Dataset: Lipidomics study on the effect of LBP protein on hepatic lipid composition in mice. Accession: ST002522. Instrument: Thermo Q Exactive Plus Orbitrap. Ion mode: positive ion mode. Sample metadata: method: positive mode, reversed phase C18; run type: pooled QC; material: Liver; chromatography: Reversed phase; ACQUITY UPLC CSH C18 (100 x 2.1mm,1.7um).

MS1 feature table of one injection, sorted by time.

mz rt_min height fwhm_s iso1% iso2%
644.3768 2.67 9.4e5 12 - -
1085.6896 2.68 1.0e6 8 59 -
805.0252 2.70 1.3e6 6 - -
1066.7062 2.70 1.1e6 7 94 -
1069.7152 2.72 8.9e6 11 74 22
525.3356 2.72 2.4e6 11 - -
524.1598 2.72 2.1e6 12 - -
524.5988 2.72 1.7e6 11 49 -
1593.0750 2.72 1.2e6 7 111 -
1331.8944 2.72 8.9e5 7 93 -
543.3426 2.74 2.4e6 8 58 -
1070.2183 2.74 1.8e6 7 - -
808.0325 2.74 1.4e6 8 112 -
1328.3857 2.74 9.3e5 5 117 -
524.1509 2.76 2.4e6 11 34 -
614.3662 2.76 2.2e6 13 37 -
506.3586 2.76 2.2e6 13 32 -
627.4717 2.76 1.3e6 11 46 -
524.3329 2.78 7.7e6 12 - -
287.2362 2.78 2.2e6 9 27 -
524.2970 2.78 2.1e6 13 - -
487.2784 2.78 1.8e6 11 45 -
301.2291 2.78 1.5e6 16 - -
454.3880 2.80 4.6e6 11 25 -
582.4236 2.80 2.2e6 7 37 -
1019.7028 2.80 2.0e6 12 57 -
428.3149 2.80 1.4e6 12 - -
326.3043 2.80 1.3e6 11 - -
1073.7460 2.80 1.2e6 9 - -
452.3134 2.80 1.2e6 17 - -
298.3460 2.80 1.1e6 11 - -
314.3408 2.82 1.3e6 13 - -
550.3854 2.84 1.6e7 12 30 7
572.3673 2.84 5.0e6 10 32 -
532.3359 2.84 1.2e6 8 - -
354.3356 2.84 9.7e5 17 - -
1027.6679 2.86 1.9e6 10 58 -
622.4078 2.86 1.7e6 17 - -
388.2870 2.86 1.7e6 12 - -
875.7873 2.86 9.6e5 55 - -
504.3050 2.88 1.2e7 15 26 -
341.3040 2.88 7.9e6 14 23 -
520.2792 2.88 1.4e6 15 - -
464.3125 2.90 6.4e6 14 27 -
1444.9543 2.90 4.6e6 12 74 34
370.3670 2.90 3.2e6 11 28 -
310.3094 2.90 1.1e6 15 - -
482.2705 2.92 1.1e6 10 - -
985.6217 2.94 2.0e6 11 55 -
270.3147 2.94 1.6e6 14 - -
583.4440 2.94 1.1e6 10 - -
452.3935 2.94 8.7e5 6 - -
282.2783 2.97 5.7e6 10 20 -
482.3557 2.97 2.7e6 13 - -
282.2209 2.97 1.6e6 10 - -
382.3456 2.97 1.0e6 10 - -
508.3388 2.99 5.6e6 13 29 -
533.2786 3.01 2.0e6 10 26 -
989.6550 3.01 8.8e5 12 70 -
678.4692 3.03 1.2e6 16 - -
530.4046 3.03 1.1e6 10 - -
686.5738 3.03 1.0e6 12 - -
274.2734 3.05 3.0e6 74 - -
302.3046 3.05 1.4e6 36 - -
353.2654 3.07 1.0e6 9 33 -
733.5180 3.10 6.2e6 18 46 14
707.5026 3.10 5.2e6 12 42 -
716.5478 3.10 4.8e6 17 - -
690.5320 3.10 4.4e6 12 - -
713.5103 3.10 2.4e6 13 38 15
508.3739 3.10 2.0e6 10 32 -
709.5396 3.10 2.0e6 10 - -
414.3026 3.10 1.9e6 10 26 20
457.4719 3.10 1.7e6 12 27 -
732.5212 3.10 1.6e6 17 - -
706.5059 3.10 1.1e6 12 - -
713.5847 3.10 9.1e5 16 26 -
743.5599 3.23 1.1e7 10 45 12
759.5338 3.23 3.2e6 11 50 14
356.3514 3.23 2.0e6 14 25 -
735.5556 3.23 1.3e6 13 40 -
416.3725 3.23 9.5e5 12 35 -
532.3728 3.25 5.9e6 13 29 5
739.5264 3.25 2.5e6 10 37 17
742.5636 3.25 2.4e6 9 - -
765.5416 3.25 1.8e6 8 44 -
415.2356 3.25 1.3e6 8 - -
830.5522 3.25 9.6e5 31 39 -
608.3915 3.25 8.9e5 44 - -
761.5716 3.25 8.7e5 7 39 -
510.3911 3.27 1.3e7 9 27 6
497.3424 3.27 1.3e7 14 19 2
504.3052 3.27 1.1e7 11 26 6
344.2610 3.27 8.6e6 9 20 6
526.2917 3.27 2.5e6 14 29 -
441.2515 3.27 2.5e6 8 30 -
569.3422 3.27 2.3e6 13 25 -
379.2811 3.27 2.1e6 8 29 -
437.1928 3.27 1.1e6 31 - -
846.5485 3.27 1.1e6 11 38 24
520.2806 3.27 1.0e6 13 37 -
977.6558 3.27 9.9e5 9 50 -
476.2744 3.27 9.8e5 13 39 -
544.3379 3.29 8.8e6 21 30 -
576.3417 3.29 2.0e6 17 32 11
502.2915 3.29 2.0e6 13 33 22
947.6448 3.29 1.4e6 8 57 -
455.2957 3.29 1.3e6 11 17 -
870.5476 3.29 1.1e6 15 53 -
536.4065 3.29 1.1e6 10 38 -
415.2109 3.29 1.1e6 14 25 -
232.0610 3.29 1.1e6 18 - -
854.5523 3.29 1.0e6 26 64 -
481.3116 3.29 8.6e5 13 - -
488.3104 3.31 5.2e6 10 26 -
969.7292 3.31 1.3e6 11 71 21
828.5387 3.31 1.1e6 15 57 -
356.3152 3.31 1.0e6 9 26 -
944.7163 3.31 8.7e5 13 34 -
370.2767 3.33 1.7e6 10 23 -
228.1955 3.37 1.8e6 11 20 -
943.7136 3.37 1.7e6 14 - -
782.5667 3.37 1.2e6 10 44 -
426.2972 3.37 1.2e6 9 37 -
758.5690 3.37 1.1e6 11 - -
879.7395 3.37 9.5e5 26 - -
780.5509 3.37 8.7e5 13 46 -
408.3077 3.39 6.6e6 10 25 4
590.3213 3.39 4.3e6 19 30 9
404.3152 3.39 3.2e6 9 25 -
548.3586 3.39 2.2e6 18 14 -
424.2816 3.39 2.1e6 11 28 -
250.1773 3.39 1.3e6 10 - -
431.3836 3.39 9.1e5 12 25 -
852.5360 3.39 8.8e5 41 48 -
542.3210 3.42 6.9e6 21 28 -
566.3208 3.42 4.0e6 19 31 -
448.2790 3.42 1.4e6 7 24 -
468.3451 3.42 1.3e6 10 30 -
531.3649 3.42 1.1e6 10 - -
539.3486 3.48 4.1e6 12 28 -
534.2951 3.48 3.0e6 23 30 -
700.4521 3.48 1.6e6 16 - -
678.4700 3.50 1.8e6 13 42 -
517.3664 3.50 1.0e6 12 48 27
398.4350 3.55 1.6e6 11 27 5
430.3310 3.59 1.0e6 11 31 -
543.3820 3.62 1.3e6 12 34 -
565.3637 3.64 4.2e6 11 32 7
328.3202 3.73 2.0e6 11 22 -
456.4039 3.80 1.2e6 14 28 5
343.2624 3.83 1.1e6 11 26 -
552.4016 3.94 2.9e6 11 29 6
455.3336 3.94 1.7e6 11 25 5
628.1947 3.97 9.8e5 11 61 43
454.3883 4.04 9.0e5 8 30 -
431.3124 4.10 1.6e6 10 28 -
574.3832 4.10 1.4e6 12 32 7
510.3548 4.17 5.4e6 12 31 5
423.3437 4.17 8.5e5 11 - -
482.3234 4.22 5.2e6 26 26 5
812.5405 4.22 1.9e6 18 40 -
454.2920 4.22 1.6e6 27 - -
536.3703 4.22 9.4e5 14 40 -
518.3210 4.27 8.7e6 18 28 -
542.3209 4.27 2.6e6 18 29 -
319.2624 4.27 1.5e6 10 26 -
590.3211 4.27 1.5e6 16 33 -
879.7394 4.27 8.6e5 19 53 -
546.3521 4.29 6.2e6 18 27 5
566.3207 4.29 1.6e6 18 33 -
860.5400 4.29 8.8e5 21 47 -
975.7770 4.31 1.8e6 4 - -
558.4356 4.33 5.3e6 12 45 11
544.3382 4.33 2.7e6 25 31 -
500.4664 4.33 1.3e6 10 33 -
232.0610 4.33 1.2e6 25 - -
788.5424 4.33 1.1e6 14 46 -
496.3389 4.36 1.1e7 25 27 5
524.3702 4.36 7.6e6 25 29 6
520.3395 4.36 3.4e6 14 29 -
568.3387 4.36 2.4e6 25 35 8
522.3550 4.36 2.0e6 25 29 -
790.5578 4.36 1.5e6 26 58 21
838.5579 4.36 1.5e6 15 60 -
769.6432 4.36 1.5e6 18 45 -
526.2920 4.36 1.3e6 26 30 -
762.5672 4.36 1.2e6 14 - -
480.3080 4.36 9.0e5 27 - -
796.5103 4.36 8.9e5 18 53 -
814.5574 4.36 8.5e5 40 53 -
443.2671 4.38 7.8e6 9 24 3
746.5945 4.38 7.3e6 12 - -
742.6362 4.38 6.1e6 8 45 11
763.5648 4.38 5.1e6 15 47 12
485.5032 4.38 5.0e6 12 33 5
381.2966 4.38 4.5e6 11 24 3
801.5750 4.38 4.2e6 8 46 14
765.6018 4.38 4.1e6 12 49 13
716.4001 4.38 3.1e6 14 46 18
850.5229 4.38 2.0e6 11 59 -
484.2938 4.38 1.5e6 9 27 -
744.4329 4.38 1.4e6 11 55 19
507.3648 4.38 1.1e6 15 28 -
764.6051 4.38 1.0e6 14 - -
741.6396 4.40 1.2e6 8 - -
760.6459 4.40 1.1e6 8 58 14
840.5725 4.40 1.0e6 18 55 19
557.4421 4.42 1.6e6 8 78 -
785.5467 4.42 1.0e6 19 43 22
854.5530 4.42 8.7e5 31 46 -
721.3556 4.45 3.0e6 11 48 18
769.5728 4.47 6.0e6 18 42 -
768.5766 4.47 1.3e6 18 - -
437.1926 4.47 8.5e5 29 27 -
413.2653 4.49 6.0e6 8 29 4
391.2833 4.54 5.7e6 15 26 5
436.3412 4.56 1.6e6 11 27 -
456.4403 4.61 1.5e7 11 32 5
836.5402 4.65 8.6e5 19 - -
300.2713 4.67 8.0e6 10 19 5
295.2626 4.67 1.4e6 12 21 -
538.4224 4.70 1.2e6 12 29 -
263.2364 4.70 8.8e5 14 20 -
449.3519 4.72 1.3e6 12 36 -
755.5590 4.76 1.2e7 12 48 14
498.2876 4.76 4.4e6 12 31 -
738.5328 4.76 2.9e6 12 49 14
515.3141 4.76 1.1e6 13 31 -
480.2771 4.79 4.4e6 12 29 4
338.3408 4.79 2.3e6 9 25 -
494.3599 4.79 1.2e6 13 - -
760.5143 4.81 8.7e5 12 47 17
407.3847 4.85 1.2e6 11 20 -
781.5749 4.85 9.3e5 12 - -
694.3987 4.92 1.4e7 10 43 10
679.3627 4.92 3.4e6 10 - -
681.3647 4.92 2.2e6 12 40 15
684.3185 4.92 2.0e6 10 38 14
1286.6683 4.92 1.6e6 8 88 33
1263.5928 4.92 1.3e6 8 80 21
326.2866 4.92 1.1e6 13 30 -
1258.6359 4.92 1.0e6 9 77 33
643.2915 4.94 1.0e7 10 37 7
665.3476 4.94 6.7e6 10 - -
659.2657 4.94 2.8e6 10 37 15
731.3930 4.94 1.3e6 10 54 22
680.3574 4.94 1.2e6 12 - -
680.3838 4.94 1.0e6 9 - -
490.4244 5.05 1.9e6 15 33 6
567.3788 5.07 4.7e6 9 31 6
545.3973 5.07 1.3e6 9 - -
574.4369 5.10 6.4e6 9 39 8
473.3170 5.10 4.5e6 9 31 5
518.3749 5.10 3.3e6 9 33 6
560.4216 5.10 2.5e6 9 40 9
546.4046 5.10 1.2e6 9 31 -
593.3955 5.14 1.3e6 11 34 -
579.3791 5.16 1.1e6 11 34 7
605.3958 5.23 1.2e6 8 33 8
368.4243 5.23 9.9e5 10 24 -
580.4327 5.54 2.1e6 8 32 7
702.2131 5.54 1.5e6 8 70 43
884.5417 5.56 1.4e7 11 58 18
385.2728 5.56 5.2e6 11 27 -
867.5156 5.56 2.1e6 11 58 16
889.4969 5.56 1.7e6 12 56 20
912.5729 5.56 1.4e6 10 60 19
812.5410 5.56 9.5e5 14 - -
774.5628 5.60 3.0e6 11 48 14
738.3343 5.65 8.5e5 11 48 15
675.6754 5.77 1.5e7 7 49 12
528.4977 5.77 2.4e6 8 37 6
321.3145 5.77 1.0e6 7 - -
814.5577 5.79 3.5e6 14 50 -
796.5098 5.79 1.7e6 19 49 -
762.5053 5.79 1.5e6 23 61 -
810.5266 5.79 1.5e6 8 56 -
778.4996 5.79 1.3e6 17 56 -
774.5627 5.81 9.1e6 10 43 13
361.2727 5.81 5.9e6 11 23 -
843.5149 5.81 4.9e6 11 45 -
925.5181 5.81 1.4e6 18 - -
786.5269 5.81 1.4e6 16 42 46
624.4471 5.81 1.0e6 7 40 -
822.5625 5.83 5.5e6 18 - -
586.4672 5.83 2.6e6 8 40 14
590.4411 5.83 8.5e5 10 42 -
496.3388 5.86 7.3e6 16 29 4
790.5578 5.86 4.7e6 25 44 13
798.5623 5.86 4.4e6 12 50 -
796.5453 5.86 4.0e6 12 46 -
524.3702 5.86 3.4e6 15 31 -
876.7984 5.86 2.7e6 26 52 -
520.3392 5.86 2.2e6 16 25 -
824.5765 5.86 1.8e6 15 49 -
872.7680 5.86 1.8e6 19 53 -
780.5524 5.86 1.6e6 8 42 -
568.3386 5.86 1.6e6 18 34 -
865.4972 5.86 1.3e6 8 60 -
850.7825 5.86 1.2e6 19 52 15
522.3550 5.86 1.1e6 19 29 -
232.0609 5.86 9.9e5 8 - -
758.5666 5.86 9.9e5 7 36 -
898.7831 5.86 9.7e5 23 53 -
854.5405 5.86 9.6e5 12 42 -
782.5668 5.86 9.4e5 11 46 -
513.5344 5.88 6.2e6 8 32 7
874.7835 5.88 3.3e6 20 60 -
544.3383 5.88 1.9e6 11 30 -
900.7987 5.88 1.6e6 27 63 -
879.7395 5.88 1.4e6 8 50 -
848.7679 5.88 1.3e6 20 69 -
750.5053 5.88 1.3e6 8 41 -
881.7537 5.88 1.2e6 8 48 -
518.3208 5.90 4.7e6 8 28 -
820.5466 5.90 4.3e6 8 53 -
812.5410 5.90 3.0e6 9 39 -
546.3521 5.90 2.2e6 8 31 -
542.3207 5.90 1.9e6 8 27 -
840.5706 5.90 1.8e6 13 42 -
590.3209 5.90 1.1e6 8 34 -
566.3206 5.90 1.0e6 8 37 -
863.5534 5.90 9.1e5 13 - -
886.5568 5.93 7.9e6 8 57 22
844.5477 5.93 3.4e6 11 55 -
482.3233 5.93 2.2e6 18 - -
604.4597 5.93 1.9e6 8 37 -
846.5590 5.93 1.9e6 11 44 -
387.2893 5.93 1.7e6 8 26 -
798.5242 5.93 1.7e6 8 51 25
825.5060 5.93 1.3e6 12 45 20
869.5304 5.93 1.3e6 7 - -
800.5769 5.93 1.2e6 17 51 -
454.2920 5.93 1.2e6 18 24 -
780.5144 5.93 1.1e6 20 - -
932.6227 5.93 1.0e6 5 51 -
842.5312 5.93 9.6e5 6 - -
645.4338 5.93 9.4e5 15 34 -
937.5793 5.93 9.4e5 9 56 -
848.5776 5.93 8.4e5 11 55 -
955.5677 5.95 1.1e7 6 71 28
961.6491 5.95 5.2e6 6 73 -
526.2920 5.95 1.1e6 18 44 -
265.2521 5.95 1.0e6 8 - -
297.2780 5.97 5.0e6 6 22 -
772.5471 5.97 3.7e6 8 49 -
794.5295 5.97 3.4e6 6 49 -
863.4791 5.97 1.3e6 9 47 -
976.6631 5.97 1.1e6 7 61 -
819.5153 5.99 1.6e7 7 44 13
801.5048 5.99 3.6e6 8 59 13
841.4973 5.99 3.2e6 9 49 -
451.3673 5.99 2.3e6 6 40 -
864.5728 5.99 2.1e6 14 54 -
1655.0486 5.99 9.8e5 5 83 50
606.4758 6.08 1.9e6 8 34 7
822.5628 6.15 6.1e6 8 50 -
783.5904 6.15 4.3e6 8 50 14
480.2771 6.15 2.1e6 8 30 -
498.2875 6.15 1.9e6 8 32 -
766.5639 6.15 1.2e6 7 53 11
340.3565 6.15 1.1e6 8 23 -
670.4676 6.24 2.7e6 7 45 11
754.5605 6.24 1.5e6 7 51 -
812.5421 6.26 4.9e6 8 50 -
698.4989 6.26 3.8e6 7 43 11
740.5456 6.26 1.5e6 8 47 19
795.5153 6.26 1.4e6 8 - -
817.4978 6.26 9.5e5 8 45 -
840.5727 6.26 9.0e5 15 56 -
886.5571 6.29 3.3e6 8 55 19
883.5821 6.29 1.6e6 8 49 17
902.8143 6.29 1.6e6 99 - -
904.8289 6.29 1.2e6 55 - -
387.2885 6.31 9.4e5 10 27 -
862.5579 6.31 8.4e5 15 66 -
780.5523 6.33 9.7e5 8 46 -
328.3023 6.38 2.6e6 8 21 5
702.5061 6.40 4.0e6 7 38 10
814.5553 6.40 1.4e6 15 50 -
788.5423 6.43 7.6e6 7 49 12
337.2727 6.43 6.6e6 8 23 2
798.5624 6.43 4.2e6 14 49 -
771.5153 6.43 2.6e6 7 48 12
780.5155 6.43 2.4e6 8 44 19
816.5728 6.43 1.5e6 7 42 -
820.5459 6.43 1.5e6 15 - -
793.4972 6.43 1.5e6 7 41 -
774.5628 6.45 2.4e6 19 48 -
903.8181 6.45 1.1e6 55 - -
802.5363 6.47 3.4e6 11 50 15
852.5521 6.47 1.9e6 10 55 -
595.4106 6.50 1.3e6 8 34 10
752.5212 6.52 2.6e6 14 38 9
796.5468 6.52 1.6e6 14 49 -
854.5529 6.54 2.1e6 15 - -
620.4913 6.54 1.4e6 8 40 20
778.5368 6.56 7.5e6 8 47 12
862.5578 6.56 1.5e6 8 52 -
